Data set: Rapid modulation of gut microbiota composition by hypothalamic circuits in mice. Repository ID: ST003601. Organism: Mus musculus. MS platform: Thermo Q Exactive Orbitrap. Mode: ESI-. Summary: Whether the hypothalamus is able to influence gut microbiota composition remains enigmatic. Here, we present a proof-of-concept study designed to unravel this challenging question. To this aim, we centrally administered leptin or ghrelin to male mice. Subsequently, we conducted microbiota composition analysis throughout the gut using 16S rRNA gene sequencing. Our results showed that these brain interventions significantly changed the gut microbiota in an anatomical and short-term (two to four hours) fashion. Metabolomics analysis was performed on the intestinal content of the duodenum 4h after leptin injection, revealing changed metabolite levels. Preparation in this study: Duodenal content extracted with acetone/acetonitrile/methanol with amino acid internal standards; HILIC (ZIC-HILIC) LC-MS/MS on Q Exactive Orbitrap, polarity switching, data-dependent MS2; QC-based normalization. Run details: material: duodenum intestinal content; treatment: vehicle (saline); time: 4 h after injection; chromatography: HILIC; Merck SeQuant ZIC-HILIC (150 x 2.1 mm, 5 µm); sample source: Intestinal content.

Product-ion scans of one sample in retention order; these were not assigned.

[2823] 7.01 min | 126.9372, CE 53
strong (>30%): 82.9466 91.9921 83.5193 86.7182 101.1796
medium (5-30%): 61.6169 56.6896

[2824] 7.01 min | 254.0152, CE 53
strong (>30%): 61.9883
medium (5-30%): 91.9910 207.9161 134.1751 241.0694 210.0393

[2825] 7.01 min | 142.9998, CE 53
strong (>30%): 91.9909
medium (5-30%): 129.0114 95.6469 108.4230 66.0842 104.2200 60.8456 59.3436

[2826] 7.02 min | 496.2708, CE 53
strong (>30%): 91.9912 79.9577 104.9074 433.0652 382.6684 431.2846 299.8319 130.9082

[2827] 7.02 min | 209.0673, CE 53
strong (>30%): 194.6346 161.9762 146.7796 145.3756 137.4734 108.9147 85.8209 112.0601 66.2854 68.3957

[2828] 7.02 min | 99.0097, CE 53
strong (>30%): 63.3569 88.9679 96.7304 95.0628

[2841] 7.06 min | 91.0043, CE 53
strong (>30%): 51.3578 53.4725 60.5575 55.0114 58.9530 53.7579

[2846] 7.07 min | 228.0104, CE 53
strong (>30%): 79.9578
medium (5-30%): 119.0516 121.0312 130.0436 118.0181 135.1580 52.0112 67.0367 52.0552

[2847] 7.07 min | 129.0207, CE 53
strong (>30%): 91.9937 91.9879 84.9437 67.0191 57.0346

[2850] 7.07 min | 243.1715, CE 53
strong (>30%): 91.9933 243.1722 91.9881 75.8907 111.9821 127.9472

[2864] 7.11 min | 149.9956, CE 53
strong (>30%): 149.9958 106.0058 76.9653 71.9903

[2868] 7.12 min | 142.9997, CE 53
strong (>30%): 91.9888 91.9939 101.0259 131.8253 61.9463

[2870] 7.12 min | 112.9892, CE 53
strong (>30%): 68.9959
weak (<5%): 91.9920 112.9875

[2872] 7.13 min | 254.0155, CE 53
strong (>30%): 61.9883
medium (5-30%): 62.9854 91.9936 91.9887

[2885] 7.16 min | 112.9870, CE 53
strong (>30%): 68.9958
weak (<5%): 112.9873

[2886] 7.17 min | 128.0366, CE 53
strong (>30%): 128.0368 91.9915
medium (5-30%): 91.5965 98.0174 63.4741 56.7999 57.3308

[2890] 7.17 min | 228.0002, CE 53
strong (>30%): 91.9925 79.9577 167.9904 55.0438 72.0177 63.8923

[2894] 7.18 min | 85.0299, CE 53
strong (>30%): 61.2843 59.6780 65.7573 81.4265 52.9941

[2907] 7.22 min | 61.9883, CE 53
strong (>30%): 61.9884

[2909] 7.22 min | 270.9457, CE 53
strong (>30%): 78.9193

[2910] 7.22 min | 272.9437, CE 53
strong (>30%): 80.9173
weak (<5%): 78.9192

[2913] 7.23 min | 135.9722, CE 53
strong (>30%): 135.9724 91.9930
medium (5-30%): 91.9879 53.2279

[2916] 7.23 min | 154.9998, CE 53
strong (>30%): 55.0188 119.5796 91.9913 119.5329
medium (5-30%): 66.9264 89.4442 71.2362 103.3057 58.2167

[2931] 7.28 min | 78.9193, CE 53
strong (>30%): 78.9193

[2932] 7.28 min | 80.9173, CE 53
strong (>30%): 80.9173

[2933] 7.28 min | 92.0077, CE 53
strong (>30%): 64.5449 62.2057 53.4481 68.1416 65.3293

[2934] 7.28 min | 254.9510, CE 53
strong (>30%): 78.9193 80.9173
medium (5-30%): 87.0094 61.9883
weak (<5%): 175.0268 115.0055 59.0139 91.9903 71.0143 79.0820 60.0794 63.9390

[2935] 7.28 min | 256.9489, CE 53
strong (>30%): 80.9173
medium (5-30%): 87.0094 175.0259
weak (<5%): 115.0051 91.9926 78.9193 59.0138 156.8539

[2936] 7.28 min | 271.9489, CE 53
strong (>30%): 78.9193
weak (<5%): 80.9175 91.9897 109.9817

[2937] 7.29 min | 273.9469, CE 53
strong (>30%): 80.9173
weak (<5%): 78.9195 91.9889 91.9937 170.9866

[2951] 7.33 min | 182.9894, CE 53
strong (>30%): 68.9959
medium (5-30%): 112.9871

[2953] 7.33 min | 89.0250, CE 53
strong (>30%): 89.0251
weak (<5%): 71.0141 87.0095 58.0514

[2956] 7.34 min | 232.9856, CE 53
strong (>30%): 80.9173
weak (<5%): 78.9195 91.9893 182.1818

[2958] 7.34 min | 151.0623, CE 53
strong (>30%): 71.0141 59.0140 151.0629

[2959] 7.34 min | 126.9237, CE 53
strong (>30%): 80.9174
medium (5-30%): 82.9467 91.9884
weak (<5%): 91.9947

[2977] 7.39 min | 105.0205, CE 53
strong (>30%): 105.0206 72.9934 75.0091
medium (5-30%): 59.0138

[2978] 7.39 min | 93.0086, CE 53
strong (>30%): 93.0105 65.0146
medium (5-30%): 65.9988 57.0092

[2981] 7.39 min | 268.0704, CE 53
strong (>30%): 135.0328 136.0370 92.0262 126.0324 108.0217 93.0297
medium (5-30%): 127.0363 109.0252 65.9985 65.0145 93.0233
weak (<5%): 67.0020 66.0180 109.0186 82.0414 91.9921 134.0250 80.8823 84.9232 71.0253 149.0517 64.9418

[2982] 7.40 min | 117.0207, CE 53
strong (>30%): 74.0330
medium (5-30%): 73.0297 71.5676 100.0137 62.5429 71.7707 72.1118 50.7426 70.3075 71.3629

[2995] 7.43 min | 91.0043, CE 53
strong (>30%): 50.3019 72.3247

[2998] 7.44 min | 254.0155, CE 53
strong (>30%): 61.9883

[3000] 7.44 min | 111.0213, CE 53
strong (>30%): 111.0214
medium (5-30%): 83.0144 79.9578 55.0190 104.0015 59.8907 94.9865

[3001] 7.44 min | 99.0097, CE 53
strong (>30%): 71.0141
medium (5-30%): 68.9986 75.1955

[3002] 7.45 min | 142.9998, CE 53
strong (>30%): 143.0000 91.9890 91.9941 53.0032 124.9894 100.9684

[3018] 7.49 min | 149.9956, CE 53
strong (>30%): 91.9923 149.9958
medium (5-30%): 106.0060 90.9814 66.9825

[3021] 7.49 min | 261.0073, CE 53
strong (>30%): 95.0512 137.0622
medium (5-30%): 261.0093 91.9921 122.0390 57.0346 165.8088 79.9582 97.9952

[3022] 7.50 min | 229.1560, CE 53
strong (>30%): 68.9958 112.9871
medium (5-30%): 182.9896
weak (<5%): 229.1563 71.0140

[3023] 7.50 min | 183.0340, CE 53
strong (>30%): 68.9959
medium (5-30%): 112.9872
weak (<5%): 80.9656

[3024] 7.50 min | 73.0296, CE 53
strong (>30%): 73.0297
medium (5-30%): 60.3309 69.5869

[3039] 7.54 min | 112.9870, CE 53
strong (>30%): 68.9958
weak (<5%): 112.9870 91.9886 91.9949

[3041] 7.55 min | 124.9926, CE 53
strong (>30%): 79.9578 124.9929
medium (5-30%): 94.9818 106.9823
weak (<5%): 96.9612 78.9193 80.9658
